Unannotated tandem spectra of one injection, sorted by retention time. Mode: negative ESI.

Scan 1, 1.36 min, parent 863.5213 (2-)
• 435.0231; 1000
• 580.0499; 461
• 650.0566; 402

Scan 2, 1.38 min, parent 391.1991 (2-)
• 57.0335; 775
• 59.0128; 128
• 60.6803; 154
• 71.0127; 110
• 73.0283; 149
• 87.0078; 1000
• 95.0493; 493
• 97.0650; 484
• 99.0440; 285
• 113.0599; 612
• 127.0391; 123
• 143.0713; 115
• 145.0499; 212
• 159.0659; 184
• 185.0817; 118
• 189.1028; 96
• 216.5167; 211
• 216.5427; 480
• 259.1193; 187
• 301.7051; 130
• 333.1562; 295
• 370.9923; 361

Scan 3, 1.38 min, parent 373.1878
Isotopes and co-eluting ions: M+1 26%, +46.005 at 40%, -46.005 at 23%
• 57.0336; 816
• 59.0128; 586
• 71.0125; 149
• 73.0285; 278
• 83.0493; 101
• 85.0286; 125
• 87.0077; 1000
• 87.0442; 132
• 89.0234; 169
• 95.0494; 511
• 97.0650; 312
• 99.0442; 253
• 111.0446; 107
• 113.0599; 619
• 127.0392; 128
• 129.0549; 167
• 143.0707; 289
• 153.0916; 91
• 155.0714; 112
• 159.0652; 89
• 217.2722; 509
• 352.9896; 238

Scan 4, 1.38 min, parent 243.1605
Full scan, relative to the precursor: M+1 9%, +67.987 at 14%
• 57.0336; 49
• 59.0128; 69
• 71.0128; 19
• 73.0284; 38
• 85.0648; 27
• 87.0078; 59
• 97.0649; 37
• 99.0442; 18
• 113.0598; 22
• 127.0392; 18
• 129.0549; 25
• 139.1123; 45
• 181.1231; 20
• 181.1595; 618
• 182.1631; 44
• 197.1541; 19
• 199.1342; 29
• 222.9992; 20
• 225.1129; 19
• 225.1495; 176
• 226.1531; 65
• 243.1605; 1000

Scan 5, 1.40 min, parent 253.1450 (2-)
• 57.0335; 54
• 209.0815; 33
• 209.1546; 1000
• 209.1909; 39
• 216.6919; 52
• 232.9847; 31
• 253.1457; 155

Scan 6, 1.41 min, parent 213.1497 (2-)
• 57.0335; 20
• 59.0128; 10
• 60.7278; 8
• 83.0491; 16
• 87.0076; 10
• 125.0598; 7
• 125.0962; 11
• 145.0609; 8
• 151.1118; 8
• 153.1279; 26
• 164.9955; 8
• 169.0866; 7
• 169.1229; 30
• 169.1593; 32
• 173.0019; 8
• 192.9904; 11
• 193.0091; 7
• 195.1018; 6
• 195.1384; 9
• 197.9917; 41
• 213.1494; 1000
• 216.0097; 34

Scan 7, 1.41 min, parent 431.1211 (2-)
• 57.0336; 133
• 59.0127; 107
• 60.7264; 56
• 73.0285; 47
• 78.9582; 52
• 87.0076; 154
• 97.0645; 75
• 99.0440; 55
• 113.0598; 78
• 143.0490; 44
• 143.0705; 46
• 171.0554; 59
• 173.0579; 451
• 187.0985; 46
• 199.0374; 703
• 215.9852; 92
• 216.0119; 167
• 231.0102; 66
• 231.0751; 1000
• 390.9925; 93
• 411.0043; 144
• 431.1218; 250

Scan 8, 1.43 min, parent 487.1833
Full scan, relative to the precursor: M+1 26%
• 57.0335; 63
• 59.0128; 51
• 60.9128; 86
• 63.0718; 30
• 71.0493; 31
• 73.0397; 718
• 85.0397; 60
• 87.0075; 65
• 93.9401; 24
• 96.8822; 27
• 97.0645; 41
• 173.0576; 77
• 219.0414; 30
• 255.0876; 36
• 259.1068; 1000
• 447.0040; 37
• 487.1848; 652

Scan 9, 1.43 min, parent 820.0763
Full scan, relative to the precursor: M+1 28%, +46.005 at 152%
• 59.0838; 194
• 60.9114; 492
• 305.7290; 189
• 669.2138; 181
• 701.3760; 214
• 820.0720; 1000

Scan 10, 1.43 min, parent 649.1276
• 112.9849; 103
• 175.0508; 102
• 176.0712; 237
• 191.9736; 781
• 208.9769; 80
• 213.0134; 128
• 218.9608; 118
• 256.0055; 126
• 257.0139; 103
• 275.0233; 296
• 347.0117; 84
• 353.0229; 434
• 367.0167; 89
• 380.0324; 156
• 385.0121; 149
• 386.0193; 508
• 387.0239; 115
• 434.9607; 101
• 435.0230; 1000
• 530.0828; 82
• 580.0514; 115
• 629.0346; 216

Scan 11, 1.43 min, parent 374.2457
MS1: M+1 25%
• 51.9458; 7
• 57.0335; 10
• 215.8004; 78
• 215.8253; 16
• 232.1109; 9
• 301.7031; 19
• 314.9867; 9
• 368.1259; 8
• 374.2453; 1000

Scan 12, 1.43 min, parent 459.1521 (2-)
• 57.0334; 55
• 59.0128; 22
• 60.7499; 37
• 73.0285; 24
• 78.9580; 89
• 87.0078; 34
• 97.0648; 31
• 113.0598; 33
• 191.1075; 974
• 213.1487; 33
• 215.7992; 190
• 245.0909; 1000
• 253.0638; 29
• 459.1523; 248

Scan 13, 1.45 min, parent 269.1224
• 57.0336; 20
• 59.0128; 11
• 72.0206; 23
• 72.9921; 33
• 73.0285; 14
• 126.9042; 70
• 129.0549; 25
• 139.1119; 12
• 181.1593; 15
• 183.0112; 12
• 184.0194; 14
• 197.0273; 61
• 197.1544; 21
• 198.0353; 45
• 207.1753; 13
• 225.1501; 19
• 225.1864; 26
• 227.1655; 27
• 228.9877; 20
• 248.9960; 22
• 251.1653; 73
• 269.1222; 1000

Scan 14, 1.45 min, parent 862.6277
• 73.8874; 576
• 90.9513; 437
• 110.8414; 443
• 213.0149; 1000
• 301.6978; 681
• 367.9507; 465
• 385.8201; 430
• 435.0218; 549

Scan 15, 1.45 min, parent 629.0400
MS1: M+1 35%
• 57.0274; 14
• 57.0334; 21
• 68.9949; 16
• 301.7097; 17
• 422.9614; 17
• 460.1101; 18
• 481.0014; 20
• 595.2856; 16
• 629.0390; 1000

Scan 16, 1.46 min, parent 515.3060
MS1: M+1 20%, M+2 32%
• 57.0335; 41
• 58.9186; 13
• 59.0129; 22
• 87.0079; 19
• 96.9591; 75
• 113.0594; 15
• 121.0290; 17
• 133.0656; 16
• 177.0552; 30
• 205.0084; 15
• 515.3053; 1000

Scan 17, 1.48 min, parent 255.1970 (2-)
• 57.0334; 17
• 60.7285; 12
• 68.9945; 20
• 73.0282; 8
• 87.0074; 9
• 92.9944; 14
• 112.9844; 22
• 167.1070; 12
• 193.1592; 15
• 206.9864; 11
• 211.1347; 9
• 211.1710; 29
• 211.2063; 12
• 214.9928; 19
• 215.0131; 8
• 215.9953; 23
• 216.0221; 31
• 219.8453; 33
• 234.9780; 8
• 235.0003; 12
• 237.1508; 13
• 255.1967; 1000

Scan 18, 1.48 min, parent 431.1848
• 57.0083; 46
• 57.0335; 55
• 78.9579; 62
• 87.0076; 58
• 113.0597; 47
• 125.0965; 28
• 143.0495; 64
• 163.0161; 45
• 171.0565; 60
• 173.0578; 405
• 187.0983; 56
• 199.0374; 690
• 211.0679; 26
• 219.1259; 67
• 219.1512; 55
• 231.0098; 76
• 231.0749; 1000
• 232.0774; 29
• 299.2326; 25
• 390.9916; 80
• 411.0029; 106
• 431.1862; 31

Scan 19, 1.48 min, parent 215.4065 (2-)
• 57.0336; 103
• 59.0126; 143
• 60.7715; 163
• 87.0078; 92
• 111.0807; 110
• 125.0965; 213
• 125.8724; 533
• 127.0757; 96
• 127.8688; 95
• 128.9948; 145
• 153.0912; 148
• 153.1278; 1000
• 154.1305; 115
• 157.8624; 144
• 159.0422; 103
• 166.9924; 276
• 171.1021; 415
• 171.1384; 215
• 182.8592; 98
• 194.9870; 476
• 195.0060; 135
• 197.1182; 212

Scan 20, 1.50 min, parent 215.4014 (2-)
• 57.0336; 99
• 59.0128; 116
• 60.6300; 110
• 87.0074; 111
• 111.0804; 138
• 125.0962; 190
• 125.8724; 1000
• 127.8695; 119
• 128.9951; 165
• 153.0915; 119
• 153.1277; 868
• 157.8623; 317
• 159.0423; 164
• 166.9917; 388
• 171.1020; 466
• 171.1384; 227
• 182.8593; 189
• 194.9879; 520
• 195.0054; 108
• 197.1185; 273
• 217.2630; 329
• 217.2891; 136

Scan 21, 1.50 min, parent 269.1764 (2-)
• 57.0335; 32
• 72.0210; 47
• 72.9919; 22
• 73.0283; 30
• 126.9042; 235
• 129.0549; 26
• 181.1592; 42
• 183.0115; 27
• 184.0196; 29
• 197.0272; 78
• 197.1538; 38
• 198.0354; 56
• 207.1748; 28
• 216.0721; 22
• 216.0982; 76
• 225.1497; 23
• 225.1864; 55
• 227.1656; 49
• 228.9874; 55
• 248.9958; 57
• 251.1655; 112
• 269.1763; 1000

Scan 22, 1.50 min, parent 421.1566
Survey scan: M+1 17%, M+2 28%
• 80.9642; 1000
• 87.8630; 50
• 171.2222; 45
• 179.1440; 49
• 181.8573; 53
• 216.0761; 512
• 273.0613; 44
• 361.0093; 59
• 400.9857; 55

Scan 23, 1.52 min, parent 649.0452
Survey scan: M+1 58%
• 61.9505; 13
• 61.9874; 14
• 65.0247; 11
• 175.8282; 13
• 176.0712; 20
• 191.9736; 58
• 213.0140; 28
• 215.2248; 177
• 257.0128; 14
• 262.7120; 12
• 275.0250; 17
• 327.0044; 17
• 347.0113; 27
• 353.0228; 42
• 367.0196; 15
• 386.0201; 49
• 387.0247; 17
• 435.0232; 201
• 521.0187; 17
• 580.0500; 18
• 629.0414; 32
• 649.0443; 1000

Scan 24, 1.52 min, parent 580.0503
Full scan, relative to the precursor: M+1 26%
• 52.0024; 7
• 60.9122; 16
• 115.1440; 7
• 188.9501; 8
• 232.1655; 7
• 367.0357; 89
• 491.0484; 15
• 559.0363; 14
• 560.0408; 21
• 580.0499; 1000

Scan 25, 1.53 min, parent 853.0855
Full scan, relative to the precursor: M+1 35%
• 60.9088; 482
• 62.9916; 176
• 109.9983; 215
• 112.9843; 224
• 122.8636; 228
• 142.8571; 205
• 176.0184; 209
• 213.0148; 265
• 213.9714; 205
• 293.3303; 230
• 702.6661; 224
• 792.9817; 227
• 853.0803; 1000

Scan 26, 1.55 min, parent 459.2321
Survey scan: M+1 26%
• 60.9118; 14
• 78.9579; 26
• 191.1075; 222
• 245.0909; 451
• 253.0646; 29
• 459.2303; 1000

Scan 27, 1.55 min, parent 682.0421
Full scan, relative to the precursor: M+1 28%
• 60.9134; 70
• 74.0650; 33
• 143.0110; 204
• 160.8423; 31
• 181.9982; 38
• 205.9174; 37
• 213.0145; 390
• 239.0115; 46
• 292.9680; 32
• 301.7031; 114
• 354.3364; 35
• 440.3855; 31
• 448.2144; 40
• 452.0346; 32
• 453.0339; 1000
• 576.5449; 42
• 624.7816; 41
• 650.0585; 59
• 682.0443; 456

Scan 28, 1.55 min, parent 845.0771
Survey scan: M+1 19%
• 112.9848; 135
• 126.9211; 166
• 215.9673; 461
• 215.9936; 1000
• 365.3864; 136
• 845.0793; 251

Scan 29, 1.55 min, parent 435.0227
• 227.0502; 8
• 306.9974; 6
• 327.0072; 22
• 347.0130; 26
• 374.9851; 7
• 395.0097; 11
• 415.0207; 26
• 435.0231; 1000

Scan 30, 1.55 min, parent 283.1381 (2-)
• 57.0336; 18
• 59.0129; 12
• 60.6085; 15
• 87.0080; 13
• 101.0601; 15
• 183.0119; 17
• 183.1381; 14
• 184.0193; 13
• 197.0276; 50
• 198.0350; 35
• 214.9930; 12
• 216.9885; 32
• 217.6824; 35
• 217.7083; 12
• 221.1919; 30
• 222.9808; 11
• 239.2019; 222
• 242.9871; 15
• 254.9877; 18
• 262.9922; 36
• 265.1813; 161
• 283.1387; 1000

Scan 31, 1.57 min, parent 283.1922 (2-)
• 57.0335; 33
• 73.0285; 26
• 87.0082; 23
• 101.0600; 24
• 183.0118; 49
• 183.1386; 22
• 184.0193; 22
• 197.0271; 66
• 198.0353; 61
• 214.9932; 22
• 216.9887; 82
• 217.6948; 64
• 221.1909; 64
• 234.9993; 29
• 239.1714; 22
• 239.2019; 317
• 241.1818; 24
• 242.9863; 28
• 262.9924; 72
• 265.1814; 265
• 283.1924; 1000
• 301.7075; 32

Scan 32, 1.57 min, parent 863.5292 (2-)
• 130.6871; 253
• 142.3202; 268
• 219.0459; 1000
• 435.0170; 693
• 580.0387; 288
• 587.4752; 274
• 629.0382; 347
• 650.0535; 290

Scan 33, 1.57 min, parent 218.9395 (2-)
• 52.6360; 99
• 55.3405; 84
• 58.5868; 98
• 60.5609; 79
• 60.9092; 93
• 60.9122; 128
• 71.7841; 92
• 80.9160; 87
• 89.0233; 145
• 127.8693; 97
• 132.9902; 199
• 144.0335; 112
• 160.8422; 161
• 170.9871; 337
• 174.9894; 1000
• 175.0371; 211
• 177.0921; 100
• 178.9929; 526
• 179.0092; 136
• 190.9901; 494
• 198.9815; 457
• 198.9998; 564

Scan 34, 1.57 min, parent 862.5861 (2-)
• 60.9088; 1000
• 61.1375; 340
• 72.6599; 440
• 74.8351; 423
• 76.1760; 338
• 82.4668; 395
• 143.5639; 360
• 194.1061; 396
• 213.0152; 974
• 274.6963; 345
• 331.9163; 398
• 381.5985; 341
• 702.3627; 796

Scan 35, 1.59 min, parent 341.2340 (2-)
• 57.0335; 38
• 59.0127; 48
• 60.7279; 37
• 73.0283; 40
• 87.0078; 170
• 89.0232; 54
• 113.0233; 20
• 215.9975; 70
• 216.0238; 101
• 216.9899; 27
• 236.9969; 19
• 255.1958; 60
• 267.1973; 44
• 272.9958; 26
• 279.2342; 173
• 295.2290; 114
• 297.2427; 61
• 300.9914; 55
• 305.2116; 83
• 320.9950; 64
• 323.2228; 157
• 341.2331; 1000

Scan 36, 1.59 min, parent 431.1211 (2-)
• 57.0084; 34
• 57.0335; 27
• 60.5618; 35
• 78.9581; 87
• 87.0077; 34
• 143.0495; 50
• 163.0158; 75
• 171.0570; 37
• 173.0578; 399
• 187.0970; 41
• 199.0374; 639
• 211.0681; 37
• 219.0281; 61
• 219.0531; 43
• 231.0109; 62
• 231.0750; 1000
• 275.9137; 27
• 355.1699; 53
• 390.9950; 79
• 403.1899; 32
• 411.0067; 117
• 435.0012; 28

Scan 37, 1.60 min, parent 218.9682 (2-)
• 51.3410; 89
• 60.7953; 82
• 60.7983; 169
• 78.2681; 86
• 89.0235; 116
• 129.8663; 149
• 132.9897; 139
• 154.9920; 97
• 160.8415; 260
• 169.0078; 86
• 170.9871; 267
• 174.9895; 974
• 175.0375; 117
• 177.0911; 142
• 178.9928; 377
• 179.0097; 81
• 190.9895; 376
• 198.9802; 396
• 199.0007; 500
• 210.0676; 77
• 215.4910; 107
• 215.5162; 1000

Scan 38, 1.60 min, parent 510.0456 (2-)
• 60.6415; 53
• 61.7337; 25
• 78.9580; 633
• 125.8723; 293
• 155.8841; 31
• 157.8628; 73
• 196.8859; 49
• 204.8315; 424
• 211.2335; 27
• 217.0752; 146
• 217.1006; 46
• 258.8932; 25
• 274.8742; 168
• 301.7014; 35
• 304.8853; 67
• 361.0310; 25
• 375.0227; 985
• 411.0007; 62
• 470.8171; 27
• 479.0276; 89
• 480.0336; 510
• 510.0439; 1000

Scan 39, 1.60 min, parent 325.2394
• 183.0117; 229
• 197.0274; 910
• 198.0353; 550
• 212.0512; 97
• 217.0839; 148
• 230.0251; 99
• 281.2492; 317
• 307.2281; 268
• 325.2359; 1000

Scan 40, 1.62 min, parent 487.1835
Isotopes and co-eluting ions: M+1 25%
• 52.9870; 23
• 73.0397; 647
• 85.0396; 60
• 111.9751; 31
• 173.0583; 70
• 215.8109; 293
• 216.8295; 24
• 219.0441; 27
• 259.1068; 1000
• 487.1823; 593

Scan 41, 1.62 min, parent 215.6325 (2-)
• 60.9124; 50
• 73.0284; 36
• 87.0079; 50
• 101.0599; 46
• 122.8933; 32
• 125.0964; 43
• 125.8723; 1000
• 126.8804; 68
• 127.8697; 99
• 128.9952; 62
• 148.6906; 31
• 153.1281; 103
• 157.8629; 301
• 159.0423; 59
• 166.9923; 73
• 170.8706; 34
• 171.1020; 85
• 171.1385; 43
• 182.8582; 30
• 194.9871; 185
• 195.0065; 48
• 197.1185; 58

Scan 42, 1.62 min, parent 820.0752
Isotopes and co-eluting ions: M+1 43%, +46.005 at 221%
• 61.9871; 143
• 97.9557; 122
• 165.8217; 124
• 219.1145; 268
• 219.1403; 333
• 270.1297; 118
• 416.0785; 130
• 820.0758; 1000

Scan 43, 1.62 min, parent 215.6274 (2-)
• 60.5579; 33
• 73.0286; 30
• 87.0081; 24
• 101.0598; 44
• 116.9953; 38
• 122.8937; 35
• 125.0966; 37
• 125.8724; 1000
• 126.8804; 73
• 127.8696; 93
• 128.9954; 35
• 153.1280; 120
• 157.8626; 254
• 159.0413; 33
• 166.9923; 84
• 170.8716; 33
• 171.1028; 75
• 182.8584; 36
• 194.9878; 175
• 195.0061; 40
• 197.1190; 40
• 219.1103; 88

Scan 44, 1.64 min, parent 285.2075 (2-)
• 57.0333; 14
• 59.0126; 15
• 60.6175; 12
• 73.0288; 11
• 78.9581; 42
• 178.9927; 13
• 216.9888; 24
• 217.5416; 49
• 223.2068; 172
• 239.2014; 11
• 241.1808; 11
• 244.9818; 34
• 256.9862; 11
• 264.9865; 47
• 267.1970; 488
• 285.2077; 1000

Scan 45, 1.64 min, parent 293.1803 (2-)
• 96.9592; 494
• 191.0714; 13
• 215.6993; 68
• 252.9868; 30
• 272.9958; 29
• 293.1794; 1000

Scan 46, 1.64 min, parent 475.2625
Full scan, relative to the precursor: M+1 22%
• 60.9151; 48
• 60.9180; 28
• 78.9580; 569
• 189.1276; 28
• 205.1601; 133
• 207.1024; 59
• 213.0139; 55
• 215.0735; 96
• 215.0997; 284
• 269.0619; 39
• 269.0951; 348
• 285.1272; 58
• 445.1350; 40
• 475.2674; 1000

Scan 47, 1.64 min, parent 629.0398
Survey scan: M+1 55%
• 53.0625; 11
• 94.8561; 13
• 200.9708; 14
• 215.2747; 54
• 225.9155; 13
• 478.4297; 14
• 501.0109; 18
• 541.0382; 17
• 609.0228; 19
• 629.0391; 1000

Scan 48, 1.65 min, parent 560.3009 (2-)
• 51.2974; 73
• 60.8424; 105
• 60.8455; 160
• 64.2376; 70
• 66.2411; 73
• 66.6531; 81
• 71.7321; 67
• 162.8383; 150
• 167.4017; 68
• 202.1824; 76
• 202.7952; 87
• 215.2860; 1000
• 217.0156; 72
• 224.6566; 69
• 275.2024; 928
• 279.7674; 68
• 326.8431; 76
• 370.2127; 66
• 432.0141; 70
• 491.0507; 91
• 500.2741; 96
• 540.0328; 89

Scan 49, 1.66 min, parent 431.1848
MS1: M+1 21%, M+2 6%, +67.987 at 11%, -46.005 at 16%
• 57.0084; 30
• 78.9581; 90
• 143.0498; 48
• 162.8388; 30
• 163.0157; 48
• 171.0558; 90
• 173.0579; 459
• 199.0372; 676
• 211.0697; 34
• 218.1937; 46
• 218.2184; 114
• 231.0106; 73
• 231.0750; 1000
• 231.1007; 55
• 311.1705; 30
• 355.1706; 65
• 385.1770; 27
• 390.9934; 76
• 403.1898; 39
• 411.0059; 106
• 412.0118; 48
• 431.1891; 184

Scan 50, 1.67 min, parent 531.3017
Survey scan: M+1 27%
• 96.9588; 34
• 121.0281; 14
• 162.8380; 31
• 163.9330; 14
• 226.1795; 12
• 256.1442; 17
• 400.2693; 17
• 531.3003; 1000

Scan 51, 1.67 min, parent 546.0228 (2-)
• 60.8284; 98
• 60.8314; 97
• 66.0093; 59
• 77.2358; 63
• 78.9580; 407
• 118.8428; 66
• 125.8728; 129
• 141.0465; 58
• 149.0596; 74
• 160.8418; 125
• 162.8389; 203
• 204.8309; 326
• 215.3229; 426
• 215.3493; 414
• 274.8751; 156
• 375.0229; 707
• 410.9915; 71
• 479.0228; 83
• 480.0342; 464
• 480.1028; 80
• 510.0434; 1000

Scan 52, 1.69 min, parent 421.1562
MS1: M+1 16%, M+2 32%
• 80.9642; 1000
• 421.1611; 24

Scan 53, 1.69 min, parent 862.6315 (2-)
• 60.6628; 206
• 60.6661; 231
• 61.1919; 104
• 70.6638; 101
• 91.1342; 93
• 208.4704; 104
• 213.0141; 250
• 216.7478; 1000

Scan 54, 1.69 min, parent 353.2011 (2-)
• 57.0336; 16
• 60.6611; 15
• 60.6641; 20
• 73.0283; 29
• 80.9646; 13
• 85.0285; 32
• 96.9592; 305
• 102.9477; 18
• 122.9749; 26
• 129.4773; 14
• 146.9381; 18
• 148.1424; 15
• 205.1587; 13
• 216.7377; 105
• 266.9886; 17
• 292.9856; 25
• 312.9911; 20
• 317.0624; 17
• 332.1270; 13
• 332.9973; 27
• 335.2600; 31
• 353.2011; 1000

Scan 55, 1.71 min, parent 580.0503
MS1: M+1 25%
• 60.9123; 16
• 102.0499; 7
• 162.8386; 7
• 367.0350; 103
• 471.0227; 8
• 491.0473; 11
• 511.0479; 8
• 559.0320; 19
• 560.0433; 21
• 580.0499; 1000

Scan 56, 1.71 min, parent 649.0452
• 59.0816; 10
• 106.9025; 12
• 213.0146; 26
• 293.1380; 13
• 347.0110; 32
• 435.0231; 181
• 521.0226; 13
• 629.0438; 23
• 649.0457; 1000

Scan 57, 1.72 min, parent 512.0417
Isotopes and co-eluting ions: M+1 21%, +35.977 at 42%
• 60.9130; 59
• 78.9581; 645
• 125.8727; 20
• 127.8693; 146
• 159.8589; 22
• 206.8286; 454
• 212.8800; 23
• 276.8708; 175
• 306.8824; 66
• 353.1532; 28
• 375.0228; 505
• 377.0204; 530
• 411.9862; 33
• 412.9958; 43
• 453.0283; 40
• 481.0250; 85
• 482.0307; 506
• 512.0422; 1000

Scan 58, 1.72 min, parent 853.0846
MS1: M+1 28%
• 60.9078; 203
• 60.9109; 370
• 62.9774; 179
• 269.9538; 205
• 702.3521; 249
• 705.5752; 214
• 716.5762; 185
• 853.0908; 1000

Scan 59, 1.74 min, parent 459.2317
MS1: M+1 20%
• 60.9127; 14
• 78.9581; 39
• 191.1075; 393
• 245.0909; 391
• 253.0636; 27
• 459.2306; 1000

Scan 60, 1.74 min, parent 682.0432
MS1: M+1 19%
• 60.9111; 75
• 92.9951; 48
• 128.8577; 56
• 143.0105; 198
• 173.0212; 35
• 197.0915; 40
• 209.7755; 40
• 213.0145; 444
• 239.0111; 57
• 312.0632; 40
• 453.0331; 1000
• 467.5470; 39
• 491.6794; 38
• 650.0560; 137
• 682.0433; 535

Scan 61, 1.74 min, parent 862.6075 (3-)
• 435.0159; 1000
• 702.9196; 889

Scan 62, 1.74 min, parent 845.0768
• 91.9023; 124
• 118.8699; 148
• 153.0829; 132
• 216.0749; 412
• 216.1012; 1000
• 229.2359; 134
• 477.2485; 137
• 496.5209; 147
• 522.5999; 143
• 845.0702; 353

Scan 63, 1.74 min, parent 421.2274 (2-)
• 60.7178; 28
• 80.9642; 1000
• 216.0862; 113
• 421.2281; 159

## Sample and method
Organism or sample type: Danio rerio
Acquired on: Thermo Q Exactive HF-X Orbitrap
Preparation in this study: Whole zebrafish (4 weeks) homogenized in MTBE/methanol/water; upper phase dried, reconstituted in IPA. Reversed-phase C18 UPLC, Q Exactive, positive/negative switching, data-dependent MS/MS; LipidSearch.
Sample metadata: time: 4 weeks; material: muscle; genotype: tango2 mutant; method: reversed phase C18, positive/negative switching, lipidomics; chromatography: Reversed phase; ACQUITY UPLC BEH C18 (100 x 2.1mm,1.7um)
Title: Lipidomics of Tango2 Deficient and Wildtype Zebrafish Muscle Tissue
